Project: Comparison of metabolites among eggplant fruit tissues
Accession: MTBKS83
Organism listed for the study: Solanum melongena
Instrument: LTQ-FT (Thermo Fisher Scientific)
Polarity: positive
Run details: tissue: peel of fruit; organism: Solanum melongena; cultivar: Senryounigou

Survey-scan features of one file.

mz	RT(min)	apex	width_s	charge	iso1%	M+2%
172.773	37.23	4.3e3	15	-	-	-
518.324	37.26	6.0e5	15	1	25	3
1035.640	37.26	8.8e4	11	1	59	16
259.158	37.26	2.7e4	15	2	16	-
259.159	37.26	2.5e4	15	2	18	-
519.309	37.26	1.9e4	15	1	14	-
259.154	37.26	5.5e3	13	2	20	-
259.152	37.26	5.0e3	18	2	22	-
518.334	37.29	7.3e4	15	1	22	28
518.341	37.29	6.7e4	15	1	11	-
518.312	37.29	5.8e4	15	1	22	5
259.162	37.29	2.4e4	13	2	18	-
518.350	37.29	2.1e4	15	1	29	-
519.345	37.29	1.3e4	11	-	-	-
518.357	37.29	1.3e4	15	1	15	-
518.280	37.29	1.1e4	11	1	21	-
259.166	37.29	7.2e3	15	2	24	-
1035.713	37.29	7.0e3	13	1	53	-
259.151	37.29	6.5e3	13	2	17	-
172.772	37.29	5.4e3	12	-	-	-
172.775	37.29	5.0e3	12	-	-	-
259.149	37.29	4.9e3	11	2	39	-
1126.597	37.31	6.4e3	15	1	78	-
995.610	37.42	7.0e3	20	1	50	-
239.141	37.49	8.3e3	17	-	-	-
478.311	37.52	3.4e4	15	1	15	5
479.264	37.52	4.7e3	11	-	-	-
1118.723	37.55	2.5e4	370	1	60	21
239.143	37.55	2.4e4	7	2	30	-
378.035	37.55	1.4e4	912	-	-	-
239.135	37.55	4.7e3	9	-	-	-
1139.653	37.58	1.5e4	109	-	-	-
955.598	37.58	1.2e4	13	-	-	-
1432.864	37.58	1.1e4	9	1	74	29
955.490	37.58	8.8e3	11	1	47	-
955.539	37.58	5.7e3	13	-	-	-
239.137	37.58	5.7e3	13	-	-	-
239.644	37.58	5.2e3	13	-	-	-
478.237	37.58	4.8e3	13	1	31	-
478.292	37.61	5.3e5	13	1	27	2
955.578	37.61	7.4e4	13	1	53	16
239.144	37.61	2.7e4	11	2	27	-
239.146	37.61	1.8e4	13	2	41	-
239.147	37.61	1.6e4	11	2	44	-
955.521	37.61	1.1e4	13	1	59	-
239.138	37.61	6.4e3	11	-	-	-
239.150	37.61	6.0e3	11	2	22	-
159.431	37.61	4.8e3	7	-	-	-
239.152	37.61	4.4e3	13	2	30	-
235.181	37.67	1.3e4	8	-	-	-
235.180	37.86	1.7e4	54	1	9	-
522.283	37.86	1.6e4	18	1	24	-
518.324	38.11	1.1e5	18	1	24	4
259.160	38.11	5.3e3	13	2	21	-
518.334	38.15	1.2e4	16	1	35	33
497.311	38.18	7.5e4	13	1	15	-
515.322	38.18	3.5e4	13	1	16	-
532.348	38.18	3.4e4	13	1	34	9
1046.664	38.18	1.2e4	9	1	61	28
235.181	38.18	1.2e4	9	-	-	-
1029.637	38.18	7.7e3	9	1	70	-
353.268	38.18	6.3e3	13	-	-	-
532.329	38.18	5.8e3	13	1	34	-
515.333	38.18	5.1e3	13	-	-	-
1011.627	38.18	4.5e3	9	1	42	-
515.341	38.18	4.4e3	13	-	-	-
992.608	38.25	5.6e3	11	1	59	-
597.303	38.33	1.9e4	16	1	45	7
614.330	38.33	9.6e3	18	1	18	-
478.308	38.33	6.6e3	14	1	48	39
478.293	38.37	1.0e5	14	1	30	3
478.277	38.37	1.4e4	14	1	16	-
1074.591	38.37	8.7e3	14	1	59	-
239.143	38.37	5.2e3	11	2	28	-
579.293	38.37	4.7e3	16	1	58	-
955.579	38.37	4.4e3	9	-	-	-
235.180	38.41	1.5e4	27	1	20	-
655.390	38.52	1.2e4	15	1	19	-
672.417	38.52	9.0e3	15	1	37	-
714.507	38.61	6.9e3	196	-	-	-
515.322	38.80	1.3e4	14	-	-	-
532.348	38.80	7.7e3	11	-	-	-
380.032	38.93	7.8e3	40	-	-	-
293.211	38.98	1.0e4	8	1	22	-
449.266	39.06	6.3e3	35	1	38	-
235.180	39.33	1.6e4	46	-	-	-
738.507	39.42	6.5e3	154	1	49	-
235.180	39.55	1.5e4	30	-	-	-
599.410	39.60	9.7e3	16	1	30	-
235.180	40.14	1.6e4	44	-	-	-
507.271	40.46	8.3e3	19	1	48	-
524.299	40.46	5.0e3	19	-	-	-
235.180	40.60	1.6e4	44	-	-	-
380.032	40.64	8.5e3	116	-	-	-
534.363	40.78	6.4e3	12	-	-	-
517.338	40.78	4.6e3	13	-	-	-
454.279	40.88	1.9e4	18	1	19	-
454.306	40.88	1.3e4	18	-	-	-
454.265	40.88	7.0e3	18	1	34	-
973.565	40.88	6.8e3	16	1	76	-
227.143	40.88	6.7e3	18	-	-	-
260.161	40.88	5.8e3	20	2	38	-
1426.911	40.88	4.4e3	13	-	-	-
454.293	40.91	1.7e5	18	1	16	2
973.626	40.91	5.7e4	16	1	61	22
907.578	40.91	3.8e4	13	1	51	12
260.175	40.91	8.3e3	20	2	44	-
227.145	40.91	7.5e3	16	-	-	-
173.443	40.91	5.1e3	16	3	27	-
173.442	40.91	4.6e3	18	-	-	-
520.339	40.93	7.2e5	20	1	33	3
1039.671	40.93	9.8e4	16	1	55	20
520.349	40.93	9.6e4	18	1	32	19
260.166	40.93	3.1e4	20	2	42	-
260.168	40.93	2.1e4	20	2	33	-
260.159	40.93	8.4e3	20	2	26	-
260.173	40.93	7.8e3	20	2	47	-
260.157	40.93	7.6e3	20	2	29	-
1128.614	40.93	7.4e3	20	1	88	34
227.147	40.93	5.8e3	14	-	-	-
973.685	40.93	5.2e3	14	1	56	-
973.502	40.93	5.1e3	16	1	54	-
260.177	40.93	4.8e3	20	-	-	-
260.171	40.96	2.1e4	20	-	-	-
1039.603	40.96	1.3e4	16	1	56	19
1039.568	40.96	8.0e3	16	1	53	-
1039.700	40.96	6.9e3	18	-	-	-
173.444	40.96	4.9e3	15	3	49	-
521.306	40.99	6.4e3	20	1	22	-
173.447	41.02	4.4e3	18	-	-	-
260.671	41.05	8.7e3	9	-	-	-
1141.658	41.05	5.4e3	40	-	-	-
260.164	41.05	4.6e3	28	-	-	-
235.181	41.43	1.2e4	11	-	-	-
685.481	41.48	4.8e3	314	1	65	-
235.180	41.57	1.5e4	39	1	14	-
235.180	41.75	1.5e4	14	-	-	-
583.415	41.84	8.6e3	19	-	-	-
584.418	41.84	6.8e3	19	-	-	-
380.032	42.05	7.8e3	32	-	-	-
433.235	42.09	6.2e3	21	-	-	-
260.165	42.13	5.9e3	12	2	39	-
260.168	42.21	6.3e3	22	2	27	-
520.339	42.24	2.1e5	22	1	35	3
520.322	42.24	2.6e4	25	1	26	3
1039.671	42.24	9.1e3	18	1	71	-
260.166	42.24	8.4e3	22	2	47	-
260.171	42.24	5.2e3	20	2	33	-
380.032	42.51	8.4e3	23	-	-	-
235.180	42.55	1.5e4	48	-	-	-
740.523	42.80	4.5e3	165	-	-	-
235.181	42.90	1.5e4	11	-	-	-
1101.697	43.22	1.2e4	519	-	-	-
573.303	43.27	2.2e4	27	1	31	6
555.293	43.27	2.0e4	30	1	29	-
235.180	43.27	1.6e4	49	-	-	-
590.330	43.27	5.3e3	30	-	-	-
937.589	43.36	4.9e3	52	1	61	27
1118.690	43.36	4.8e3	623	-	-	-
235.181	43.40	1.5e4	11	-	-	-
1132.741	43.40	9.4e3	587	1	75	-
380.032	43.40	8.9e3	182	-	-	-
775.536	43.49	1.1e4	52	1	51	17
613.483	43.54	2.8e4	54	1	39	-
954.615	43.54	9.5e3	63	1	58	-
235.180	43.90	1.5e4	25	-	-	-
338.342	43.99	4.9e3	30	-	-	-
506.324	44.13	4.7e3	20	-	-	-
235.181	44.42	1.4e4	12	-	-	-
338.342	44.52	5.5e3	52	-	-	-
235.180	44.61	1.5e4	43	-	-	-
235.180	44.85	1.5e4	65	1	14	-
235.180	45.93	1.4e4	17	-	-	-
235.180	46.55	1.5e4	63	-	-	-
235.181	47.02	1.3e4	12	-	-	-
391.284	47.68	2.4e4	48	1	18	-
509.287	47.68	5.6e3	54	1	25	-
235.180	47.81	1.5e4	51	-	-	-
378.035	48.12	1.3e4	19	1	29	93
1123.676	48.21	2.2e4	698	1	69	26
378.035	48.21	1.7e4	47	1	22	72
235.180	48.26	2.0e4	28	1	15	-
235.180	48.63	1.4e4	43	-	-	-
235.180	49.20	1.5e4	26	-	-	-
1124.709	49.25	4.9e3	130	1	49	-
235.180	49.44	1.4e4	58	-	-	-
378.036	49.73	8.1e3	26	-	-	-
235.181	49.97	1.2e4	12	-	-	-
235.181	50.31	1.2e4	12	-	-	-
235.180	50.85	1.3e4	32	-	-	-
709.481	51.24	4.4e3	287	-	-	-
235.180	51.28	1.9e4	32	1	13	-
1139.653	51.33	3.2e4	46	1	66	27
376.038	51.33	2.2e4	125	1	8	75
380.032	51.33	1.1e4	79	1	17	12
1139.695	51.33	4.4e3	20	1	71	23
1124.708	51.33	4.3e3	49	-	-	-
235.180	51.52	1.7e4	41	-	-	-
380.032	52.00	7.3e3	237	-	-	-
1123.705	52.20	4.9e3	35	1	81	-
